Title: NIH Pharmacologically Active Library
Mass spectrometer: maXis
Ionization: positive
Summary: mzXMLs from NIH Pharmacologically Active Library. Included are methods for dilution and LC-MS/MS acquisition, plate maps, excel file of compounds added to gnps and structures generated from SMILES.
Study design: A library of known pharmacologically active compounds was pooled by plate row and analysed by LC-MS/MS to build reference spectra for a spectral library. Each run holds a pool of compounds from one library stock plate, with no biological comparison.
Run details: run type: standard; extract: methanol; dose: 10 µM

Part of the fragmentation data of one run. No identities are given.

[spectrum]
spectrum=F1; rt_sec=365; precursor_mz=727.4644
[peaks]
78.9771	11
119.9419	12
170.0929	10
180.9183	10
183.1040	13
246.1114	13
258.1293	9
259.1408	12
272.1417	11
279.1770	16
292.2396	12
296.8990	9
317.1553	11
339.8499	11
345.0617	11
362.8129	11
369.0456	13
369.1029	12
403.2122	11
407.1504	10
412.1457	10
427.7791	9
455.3292	11
497.0629	10
527.0511	11
534.8707	9
559.5173	9
560.6855	10
573.3634	13
592.7841	10
642.3874	13
643.3491	9
644.3997	11
688.4584	9
724.3161	12
727.4603	100

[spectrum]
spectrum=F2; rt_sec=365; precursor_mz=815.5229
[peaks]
73.0249	8
174.1192	9
215.0826	8
231.0492	9
255.1512	10
300.0522	11
313.2084	9
315.1699	11
329.1047	8
357.8974	8
370.2127	8
394.8154	8
420.3074	8
461.2646	9
462.2526	8
483.0912	8
486.9706	9
489.0635	8
516.0693	8
522.1641	10
537.3911	100
538.3913	15
539.3788	11
539.4122	14
540.3948	10
540.8391	9
564.8500	9
604.2366	8
623.9950	7
634.3593	9
644.6523	10
675.5730	7
727.6625	7
729.4085	9
742.5944	9
813.3696	8

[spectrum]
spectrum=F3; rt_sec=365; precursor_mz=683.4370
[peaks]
108.9870	13
155.0654	16
164.9153	12
171.0651	27
172.0923	19
202.8983	13
214.1161	16
228.9543	15
250.0677	11
262.2355	12
285.3329	12
313.1837	11
315.1770	13
321.9407	14
331.1730	16
359.1675	23
371.1631	15
375.2079	12
379.0577	10
419.2213	23
441.4592	10
442.6979	16
444.8237	11
447.2070	12
466.7911	12
537.4012	13
539.4375	14
557.2973	10
563.1389	11
563.8287	14
581.3981	10
593.3749	12
597.3075	11
612.3510	14
632.6160	15
683.4272	100

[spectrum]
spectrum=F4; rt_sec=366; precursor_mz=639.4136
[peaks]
63.9189	87
109.0098	90
118.9435	69
133.0005	69
193.2102	75
216.9783	100
230.9917	89
240.9153	65
243.1199	62
246.1114	67
285.9216	75
295.0876	79
317.7298	85
360.3151	89
375.2041	75
385.1684	89
387.1999	77
396.8706	62
400.2242	79
403.2002	79
405.2130	90
408.1832	65
414.1401	65
473.0776	63
485.8380	73
504.7067	98
508.0210	62
513.2652	87
538.3794	63
541.1539	60
575.1234	63
589.5659	58
590.2766	58
599.3681	62
600.3484	60
637.4259	69

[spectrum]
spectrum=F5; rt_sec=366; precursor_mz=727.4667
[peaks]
107.9670	28
141.0516	24
150.1235	28
155.0689	42
171.0645	43
199.0917	23
200.1040	24
202.0853	26
206.9297	24
213.1167	26
214.9253	24
215.1292	24
216.0995	28
226.1111	25
227.1178	23
244.1076	24
257.1228	23
304.1688	27
326.8949	23
331.1804	28
359.2050	25
375.2051	24
385.8223	26
388.8581	28
391.8231	26
400.8693	24
417.2199	23
463.2413	27
476.6990	25
479.2664	40
499.0526	25
535.8835	23
562.1141	26
641.3445	100
642.3584	40
657.2557	24

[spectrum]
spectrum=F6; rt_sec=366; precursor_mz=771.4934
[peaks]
120.9926	10
124.0815	11
140.0817	11
285.8912	7
303.2947	5
328.9890	9
331.1659	7
336.1503	11
364.9199	5
373.0518	7
381.0713	7
385.1697	10
391.1891	8
399.1695	12
416.8581	8
464.3644	5
497.1292	9
501.2381	8
508.8734	10
510.3652	7
517.4264	9
522.2776	7
537.4022	16
568.8207	6
576.6467	7
582.7039	5
591.3260	7
599.3731	5
607.3176	5
633.0312	9
666.4469	7
671.8839	6
686.2612	9
736.3373	6
769.9166	6
771.4866	100

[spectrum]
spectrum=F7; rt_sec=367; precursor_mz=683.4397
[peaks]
111.0264	64
141.0516	59
156.0732	64
184.9101	67
186.0812	57
200.0955	81
201.1019	54
243.1175	58
244.1263	58
257.1260	65
314.8977	58
315.1697	70
349.1739	61
350.1528	58
359.1899	61
371.1552	73
395.0129	55
403.2279	62
419.2249	57
420.2355	100
435.2250	65
436.1722	61
438.2156	68
444.1940	62
451.2608	58
451.8868	84
472.4584	75
538.3791	96
555.9352	74
597.3123	78
597.9998	78
598.3346	75
602.7840	75
680.9272	62
681.4674	84
681.5610	59

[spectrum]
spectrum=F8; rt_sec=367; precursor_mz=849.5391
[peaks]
132.1250	6
306.8964	8
316.9035	6
334.1317	10
334.1717	6
335.1286	10
336.1357	8
342.2647	6
349.1739	6
349.9442	7
352.8357	5
358.1382	6
385.7402	6
390.4454	7
400.1842	6
413.1117	7
429.8809	7
443.9675	6
451.3919	6
500.9975	8
515.3504	6
517.1367	8
536.5657	10
536.9300	7
537.3935	100
538.4030	22
539.3983	8
539.7331	6
541.7696	6
542.3349	6
623.0602	6
695.9830	8
714.0568	7
744.0320	6
751.9359	5
809.0042	6

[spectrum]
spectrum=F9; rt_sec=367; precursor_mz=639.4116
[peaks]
90.0994	9
118.0789	7
127.0364	9
155.0704	8
198.1632	12
199.0917	21
215.0795	8
225.1484	7
236.9556	7
262.0935	7
287.1456	9
311.2949	9
331.1115	7
345.8310	7
348.1816	9
355.8480	7
359.1861	7
361.1800	8
377.1340	7
380.3451	8
385.1775	8
409.1889	8
414.8814	7
419.2279	7
420.2950	8
427.8283	7
480.7577	7
505.0016	10
513.3011	9
567.3248	8
589.0003	8
593.9183	7
599.3536	7
635.3369	8
637.3652	7
639.4111	100

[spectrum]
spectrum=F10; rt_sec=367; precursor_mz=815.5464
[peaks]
117.1529	1
230.8887	1
287.1681	1
298.2379	1
301.1374	3
302.1444	2
311.0877	1
319.1539	1
348.2113	1
374.9495	1
382.6894	1
389.8793	1
423.9467	1
445.3483	1
447.4172	2
461.3156	1
466.2621	1
481.0545	1
484.3385	1
490.0453	2
494.0895	1
499.5240	1
520.8276	1
531.5827	1
536.5760	1
537.2805	1
537.3904	100
537.6727	1
538.2875	1
538.3966	29
539.3924	11
540.3902	2
542.9164	1
573.1677	1
585.2723	1
607.8179	1

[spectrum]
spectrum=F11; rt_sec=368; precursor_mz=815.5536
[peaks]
66.0043	1
97.8583	1
170.8465	1
213.2155	1
250.2754	1
301.1383	2
302.1337	2
322.9485	1
323.9651	1
369.2041	1
371.1706	1
399.2014	1
434.7394	1
441.8104	1
491.3813	1
503.9645	1
520.5007	1
536.3911	1
537.3905	100
537.8621	1
538.3970	37
538.6841	1
539.0140	1
539.1870	1
539.3915	13
539.4837	1
540.3941	2
540.4471	1
541.5798	1

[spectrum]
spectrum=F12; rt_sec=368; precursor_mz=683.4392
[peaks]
127.0388	3
129.0093	3
151.0297	2
170.0955	4
184.1013	3
185.0888	3
199.0886	5
199.1451	2
199.9914	3
216.0937	3
217.0632	3
227.1238	2
250.8645	3
258.1388	3
266.1596	3
271.8888	3
273.1275	3
280.0622	3
298.1657	2
300.7800	3
301.1288	3
331.1578	3
332.4022	2
379.2630	3
398.2277	3
409.1930	3
419.2318	3
439.9423	3
557.3112	3
586.3129	3
592.6773	3
597.3184	7
598.3286	3
619.0773	3
660.8991	3
683.4307	100

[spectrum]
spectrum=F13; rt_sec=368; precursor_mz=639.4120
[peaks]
56.9106	4
60.0828	3
85.9689	3
142.0651	3
155.0677	3
156.0782	3
158.9007	3
175.8120	4
202.9918	4
214.1174	3
222.9706	4
227.1238	3
244.9387	3
259.1183	4
261.0474	4
279.0605	4
287.1505	5
294.1480	3
339.2153	3
347.1653	4
360.0052	3
361.1902	10
363.2034	4
365.8292	3
373.8827	3
375.1962	3
382.9581	4
403.1601	3
403.1920	3
415.2107	3
466.8899	3
553.2943	12
554.2887	3
590.9487	3
599.3931	3
639.4055	100

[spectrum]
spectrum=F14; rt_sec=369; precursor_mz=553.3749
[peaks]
113.9182	41
115.9624	42
121.0671	59
141.0516	47
155.0628	52
171.0625	43
175.0554	41
204.9788	33
213.0644	39
215.1000	32
242.0441	39
274.8340	45
275.1245	40
276.2018	33
277.2083	33
278.8943	42
301.1288	47
314.1494	32
314.1777	36
314.2165	40
347.8475	32
387.1371	42
400.2559	41
403.1720	41
410.7446	40
425.3659	39
429.8480	37
431.1612	32
456.0981	39
461.1618	41
465.2484	33
491.2798	40
522.2958	52
522.9238	50
551.3546	100
551.4035	35

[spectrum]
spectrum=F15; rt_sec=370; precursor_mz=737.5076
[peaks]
96.9996	11
146.1025	11
193.0439	11
203.1788	9
308.1526	7
315.1447	11
372.1717	8
385.1693	7
408.1866	5
415.1974	6
429.1422	10
431.2971	9
434.8966	9
439.8667	8
473.1115	6
501.1842	8
503.5887	6
517.7746	6
537.3770	11
539.4136	5
541.7691	7
569.3044	8
570.2831	11
570.3212	6
591.5966	5
593.0353	8
610.1898	5
623.0796	7
646.8818	7
649.0503	7
669.5276	10
676.9073	10
681.2693	7
731.8284	7
735.4835	8
737.5052	100

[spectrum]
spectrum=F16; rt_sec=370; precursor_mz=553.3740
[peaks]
112.0479	6
127.0319	9
141.0538	8
150.9415	6
155.0602	8
156.0706	17
170.0849	6
171.0597	7
186.0865	6
195.0457	6
199.0912	9
201.0761	10
202.0806	9
215.0852	8
256.0482	10
273.1436	9
287.1442	8
288.1130	6
293.9326	11
298.8153	6
302.3281	7
304.1477	7
336.8766	8
344.8653	6
425.2218	15
433.3374	7
459.0182	7
465.2381	12
465.8019	10
493.2665	6
515.4177	6
519.3246	6
524.2303	6
550.3315	6
550.9247	6
551.3519	100

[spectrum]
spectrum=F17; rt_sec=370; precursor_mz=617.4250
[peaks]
115.8702	34
129.9650	32
133.0829	35
144.9620	33
156.9769	40
163.1003	41
165.1145	36
167.0331	31
168.9317	34
180.9501	31
186.9536	36
198.9764	32
216.9765	94
218.9762	57
235.0031	38
236.0004	35
240.9574	86
241.9672	39
243.9426	29
247.2053	33
253.0030	37
254.9983	31
266.9944	31
291.2282	32
337.0885	37
385.1653	100
409.1376	51
424.8279	42
437.1700	31
442.9109	36
453.7627	31
486.0830	30
537.3785	32
577.3243	78
579.3432	46
604.4069	33

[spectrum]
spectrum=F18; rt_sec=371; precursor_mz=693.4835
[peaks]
144.9571	4
169.0196	4
187.1114	5
215.9646	3
216.9837	4
234.9954	4
243.1691	5
262.8703	3
273.9698	6
275.0515	4
292.9029	3
311.2875	4
347.2459	4
349.9662	6
364.9917	4
419.1933	4
461.7726	4
491.0806	4
493.8766	4
505.2112	5
509.2456	3
525.2999	7
537.4106	4
542.1813	4
577.0428	4
609.2656	3
616.3360	3
616.3705	5
636.3148	4
662.4955	5
676.1927	4
678.0054	3
679.3847	4
688.2065	4
689.5162	4
693.4774	100

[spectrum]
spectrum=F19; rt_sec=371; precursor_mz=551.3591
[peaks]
79.8941	5
117.9598	7
124.9475	7
127.0364	5
140.0745	5
155.0614	5
160.1120	8
171.0310	5
171.1976	6
174.0427	6
188.0628	5
199.0947	8
214.1142	6
215.0858	8
219.0497	5
220.9065	5
243.1070	5
243.1319	6
244.1260	6
244.9445	6
246.1141	5
262.9478	5
298.9254	5
303.1481	9
313.1761	12
362.2135	6
377.1993	6
390.2916	6
446.2849	5
451.2264	5
465.2487	13
466.2477	6
479.2484	9
480.2118	6
544.4546	5
551.3527	100

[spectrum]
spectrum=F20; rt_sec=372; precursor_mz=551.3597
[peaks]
111.0433	2
127.0353	5
150.0896	3
155.0654	3
156.0759	3
156.9872	2
171.0599	4
181.0763	2
188.0632	2
189.0717	2
199.0852	2
215.0892	3
218.0704	2
226.9621	2
227.1240	2
233.8350	2
238.9546	2
246.0990	2
259.1132	3
284.1408	2
288.1541	3
291.0433	2
291.1384	3
303.1399	2
304.1449	2
309.1988	2
355.1392	2
384.8069	3
425.2191	2
426.2288	2
448.0579	3
465.2445	9
466.2470	6
498.2397	2
526.6631	3
551.3545	100

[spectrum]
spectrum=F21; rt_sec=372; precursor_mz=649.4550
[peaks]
108.0002	4
117.0733	5
162.9329	4
190.9236	6
215.9213	4
220.0116	4
239.0007	5
248.7288	4
327.2552	4
328.1595	4
331.2097	4
332.1921	4
341.2753	5
360.8179	5
385.1662	5
405.1571	4
408.1834	4
481.2690	6
485.0840	4
487.3311	4
534.3372	5
534.3878	5
536.7000	4
537.3911	7
553.0909	5
579.3270	5
584.4595	4
592.1014	5
619.3602	5
639.2970	6
639.5738	4
641.4174	6
643.3394	4
646.5779	4
647.4097	7
649.4490	100

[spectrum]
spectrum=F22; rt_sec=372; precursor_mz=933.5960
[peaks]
203.0459	3
217.0135	4
286.8952	3
288.9046	3
294.2063	3
341.2569	3
346.1053	3
350.8872	4
361.0864	3
369.1981	4
372.1532	3
376.9682	3
385.3576	3
395.0727	3
400.6865	3
408.9478	4
413.1688	3
419.1827	14
420.1802	6
421.2549	3
422.3340	3
460.2523	4
482.1645	3
511.8326	4
514.0776	3
537.0320	3
537.3899	100
538.3969	31
538.7215	3
539.3959	8
539.9973	3
541.8026	3
572.3252	3
639.2316	5
689.9794	3
892.3001	3

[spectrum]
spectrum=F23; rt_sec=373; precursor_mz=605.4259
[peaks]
107.0302	5
129.9947	4
144.9431	6
146.9581	5
175.0081	4
231.1068	4
232.9562	5
250.9594	3
258.9359	4
264.1536	5
295.7514	4
345.1469	4
352.8174	4
354.8691	3
366.1989	3
368.8852	3
369.1834	3
372.8524	4
437.2417	4
457.0000	3
459.0106	3
470.8812	6
473.0432	4
524.3498	3
537.3914	4
538.4006	4
539.3916	3
543.9312	3
546.7665	4
569.3246	4
578.1443	3
586.3424	4
597.6451	3
602.8482	5
603.3712	4
605.4209	100

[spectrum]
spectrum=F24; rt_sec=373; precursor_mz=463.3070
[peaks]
73.9806	44
111.0424	59
148.0798	60
151.1252	36
154.0583	66
164.8209	57
168.1672	41
180.9826	51
186.0868	35
187.1853	54
192.9476	39
198.9683	55
199.0610	50
199.0957	41
211.1081	49
215.0739	34
223.8871	42
240.9803	56
290.1272	70
295.1937	51
298.0698	27
302.9346	34
311.0530	48
318.9551	35
320.1115	37
337.1527	100
340.7460	59
364.9012	35
365.1446	21
391.2328	27
402.1819	33
405.2092	23
407.9101	41
410.3296	52
419.1700	35
422.3504	55

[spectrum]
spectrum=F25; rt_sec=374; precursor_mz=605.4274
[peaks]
77.9195	4
90.9593	4
143.9504	4
180.9505	4
205.0845	4
233.0201	4
251.0855	4
253.0131	4
260.3086	4
323.9690	4
333.1687	4
336.1544	5
352.3989	4
377.1654	5
378.3879	4
380.7377	4
380.7843	9
385.1702	4
396.4467	5
398.2520	5
416.4280	6
431.4386	5
437.2625	5
450.7626	4
459.1300	4
507.3576	5
525.1478	4
532.8890	5
537.3871	6
537.4436	4
538.4043	5
545.1249	4
568.3516	4
602.8874	4
602.9803	6
605.4247	100

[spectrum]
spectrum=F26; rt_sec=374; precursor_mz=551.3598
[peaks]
129.1067	58
156.0709	77
157.0845	88
171.0566	93
172.0637	61
186.0923	70
188.0578	89
197.9617	54
199.0919	65
201.0655	77
215.0769	77
217.0605	54
234.1669	63
257.0945	72
263.1970	63
268.0009	56
286.0632	70
287.1493	67
303.1599	88
313.1487	77
349.0070	56
365.2055	63
380.8115	53
406.9620	58
425.2186	100
425.3007	53
452.0143	65
457.4172	86
465.2447	56
479.2662	51
482.8904	72
483.5291	53
493.2897	53
513.2972	53
517.0558	70
545.9756	74

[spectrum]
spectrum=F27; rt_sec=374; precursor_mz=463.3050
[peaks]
119.0652	4
127.0389	8
133.0614	6
154.8574	6
199.0945	8
215.0793	8
228.0429	4
234.9960	14
271.8399	6
273.0423	6
281.2562	10
289.1314	6
291.0263	9
300.8632	5
303.2604	7
306.2137	9
310.8811	4
328.0947	5
337.1567	8
337.1806	13
363.1810	5
365.2816	6
376.2846	9
377.1931	9
380.6950	6
383.1572	5
392.3123	6
401.1727	4
406.2315	7
406.7332	6
433.8730	5
434.2296	7
440.6611	4
458.7889	7
461.3205	4
463.3036	100

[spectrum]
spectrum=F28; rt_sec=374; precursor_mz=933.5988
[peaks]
158.9736	14
168.7976	13
190.8136	12
211.8636	11
218.8647	10
220.9870	10
226.9471	11
235.9857	14
292.9070	11
300.9219	10
319.8907	11
341.2680	10
354.9179	10
419.1814	30
420.1757	12
421.1233	10
421.1896	15
421.2549	10
422.1501	9
422.2196	11
423.3082	11
432.9945	9
458.4053	9
508.1649	9
535.6954	13
537.3917	100
538.3942	51
539.3801	20
539.4164	9
540.4025	10
590.0400	12
626.9722	11
658.7627	10
705.3513	9
722.7266	14
745.0268	9

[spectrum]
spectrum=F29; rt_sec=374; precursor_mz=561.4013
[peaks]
106.0626	4
192.0473	4
202.8219	3
221.1172	5
228.9214	3
295.1938	4
303.8777	5
312.0086	3
312.9163	5
330.8259	4
340.8232	5
343.9020	4
353.8463	3
374.9846	5
385.2171	5
393.1840	5
393.2156	4
409.9346	3
421.0262	4
423.4269	3
431.9266	3
433.1022	3
437.2584	4
438.3245	3
449.5464	5
464.6824	3
475.3621	5
497.8800	5
503.1924	4
507.3935	5
510.7436	3
513.4415	3
522.0235	3
539.9882	5
551.1034	4
561.3983	100

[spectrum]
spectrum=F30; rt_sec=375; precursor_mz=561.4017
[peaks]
120.0835	69
156.0756	73
186.9183	71
193.0495	82
228.0275	71
235.8721	58
252.9398	73
259.9261	58
263.3031	100
276.0693	64
324.8360	65
327.3735	49
337.0009	67
366.1183	96
393.2113	56
395.7212	73
404.9401	91
418.9289	73
421.2215	55
442.2746	76
446.1045	64
454.4245	49
464.3856	75
479.2835	47
480.7487	58
486.7592	60
531.7721	51
535.0450	58
538.7206	65
543.4662	56
544.3853	60
547.1426	67
551.6539	53
559.3001	60

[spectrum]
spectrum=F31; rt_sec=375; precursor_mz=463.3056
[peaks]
125.8771	6
127.0394	8
134.0676	6
143.0179	7
156.0731	8
169.0249	9
170.0875	9
171.0623	7
186.0865	5
191.1214	6
199.0907	7
216.9766	8
217.0513	6
218.7583	6
236.9922	12
243.1258	9
268.7830	9
272.9365	7
291.2398	6
319.2000	6
322.6836	7
336.8548	6
337.1630	6
351.3417	6
355.1048	6
378.2013	6
379.2084	6
385.1603	8
387.3013	7
392.2091	7
403.1797	6
406.2308	6
419.1711	8
429.7569	8
433.8680	7
463.2990	100

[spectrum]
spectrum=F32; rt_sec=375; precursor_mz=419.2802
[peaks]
44.9927	12
107.9649	9
149.0232	8
171.0623	9
171.0892	11
184.8911	5
198.0426	8
210.8071	9
216.9897	7
235.2917	9
251.9437	5
257.1163	9
266.0685	10
282.1476	13
282.8133	6
284.2611	4
291.7903	9
293.1317	9
299.8864	8
313.2115	8
320.8699	9
324.1977	7
325.1912	11
333.1681	12
337.8820	4
350.2047	11
355.2211	7
363.2145	7
372.0566	10
372.2640	9
375.1921	8
403.1754	9
408.9311	7
419.2757	100

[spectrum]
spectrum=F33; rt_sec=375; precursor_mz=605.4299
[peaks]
119.0888	25
176.9829	26
178.1180	39
221.0398	36
224.8497	38
227.0547	38
242.9955	40
250.9621	24
251.0725	26
257.1419	42
292.0964	32
293.9669	34
296.1515	27
306.8997	37
329.1188	27
337.1032	26
342.1320	28
377.1183	36
385.1656	37
386.1819	25
387.1799	27
388.8226	29
389.1759	23
403.1198	26
433.8100	34
444.7812	32
452.2717	32
469.3355	31
498.8344	33
506.7472	26
510.6033	41
537.3915	100
538.3733	26
546.7656	28
572.3528	38
603.4146	24

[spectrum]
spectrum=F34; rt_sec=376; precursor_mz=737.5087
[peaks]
199.0607	20
240.9428	7
245.0974	9
281.0087	13
345.7679	14
352.8991	17
385.1578	22
385.1890	19
387.1251	9
389.2505	12
403.1598	15
419.2712	13
425.4677	15
465.7677	15
480.2775	12
484.7545	10
492.6745	5
537.3840	26
537.3937	12
537.4157	21
538.3925	13
539.3953	14
556.5076	10
569.6609	10
577.2918	18
584.3912	5
634.9753	14
663.3979	14
677.2650	9
683.4325	11
734.5503	14
735.1006	8
735.3057	17
735.4946	10
737.5057	100

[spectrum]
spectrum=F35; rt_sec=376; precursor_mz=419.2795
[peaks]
102.8948	11
112.0500	10
117.0730	9
126.9511	12
127.0341	7
134.9400	9
140.8978	9
149.0206	9
173.0961	8
175.1472	10
180.9768	9
182.9367	8
200.1037	8
202.1020	11
226.1018	9
231.8602	7
231.9724	13
234.9927	10
247.1111	7
254.0519	8
266.9358	10
272.0131	9
272.9363	9
283.9858	8
287.9946	7
315.2788	12
333.1605	11
335.1142	8
336.1389	7
339.2221	8
339.9850	7
348.1922	9
353.1680	9
375.1744	7
383.8266	7
419.2735	100

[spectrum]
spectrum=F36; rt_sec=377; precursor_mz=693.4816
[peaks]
111.1144	11
216.9807	8
234.9987	7
246.9860	9
253.0472	8
257.9881	10
300.8624	8
371.2313	14
385.1496	10
398.2231	8
401.1916	15
404.8756	8
405.1120	7
414.2608	6
453.1817	8
463.8320	11
472.0512	5
481.2765	10
485.6967	8
537.3887	6
555.3901	7
560.3545	6
561.2170	14
563.6338	13
564.8772	8
566.5815	5
576.7462	7
578.3726	13
583.7124	7
597.8139	8
603.5457	12
625.3170	7
671.3259	9
682.3032	6
690.2024	11
693.4729	100

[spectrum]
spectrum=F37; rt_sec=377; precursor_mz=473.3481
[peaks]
136.9403	7
190.9946	5
196.0281	6
228.0958	4
234.9924	5
240.8839	6
250.8610	7
260.8862	4
291.0357	11
295.1519	7
305.1508	8
308.0686	5
347.2013	3
367.3491	7
370.1545	9
371.1508	7
377.8141	6
387.3519	6
404.1911	1
406.1926	8
410.2076	8
414.4148	5
429.2862	5
433.2584	4
441.2994	4
446.0368	8
465.9176	4
473.3437	100

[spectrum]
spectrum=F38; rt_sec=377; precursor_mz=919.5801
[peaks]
206.9723	33
246.9328	34
319.9326	31
321.9213	37
339.9336	33
396.1049	35
402.2128	43
404.2751	36
405.1654	46
407.1697	30
431.9512	46
434.9462	33
445.7047	39
449.1106	33
453.9447	30
454.9121	32
466.9450	37
503.9458	34
514.7985	30
537.3860	100
538.3869	56
539.3963	59
545.9648	33
550.7702	33
563.9504	34
565.9628	75
661.1641	33
661.6708	43
677.9660	49
678.9710	31
693.3276	37
700.8107	33
720.2760	33
755.0709	30
789.9993	80
880.5588	46

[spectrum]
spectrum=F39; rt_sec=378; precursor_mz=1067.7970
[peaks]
196.9155	15
216.9223	19
223.1399	23
260.8157	16
288.9245	21
298.9462	24
312.6729	17
313.1852	31
314.1840	23
315.1636	19
414.0182	22
470.8071	17
475.0706	24
481.2726	16
489.7851	20
506.1918	20
526.7947	15
536.9436	21
537.3907	14
539.3769	16
539.4092	15
540.3772	21
551.4058	30
551.4174	37
553.3688	100
554.3819	47
555.3670	48
556.3718	20
575.2421	15
618.0424	18
655.5624	19
663.3007	15
721.7411	17
730.9406	16
924.9109	18
1006.1149	18

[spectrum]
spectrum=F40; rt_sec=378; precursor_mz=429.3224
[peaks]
48.9143	9
51.0559	7
54.0715	2
141.8659	10
143.1179	9
197.0412	8
205.8316	12
212.1037	9
226.0451	11
229.1409	8
234.9926	7
238.9050	8
252.1333	9
261.1296	21
265.1667	9
270.2731	4
271.7968	2
272.8938	6
284.8823	6
310.1826	9
310.9156	8
311.3018	10
311.8534	3
318.1625	7
327.8274	5
338.2810	14
353.1796	7
356.4376	2
357.2159	8
371.9568	8
384.1078	8
409.2169	11
427.2231	6
427.2766	7
429.3165	100
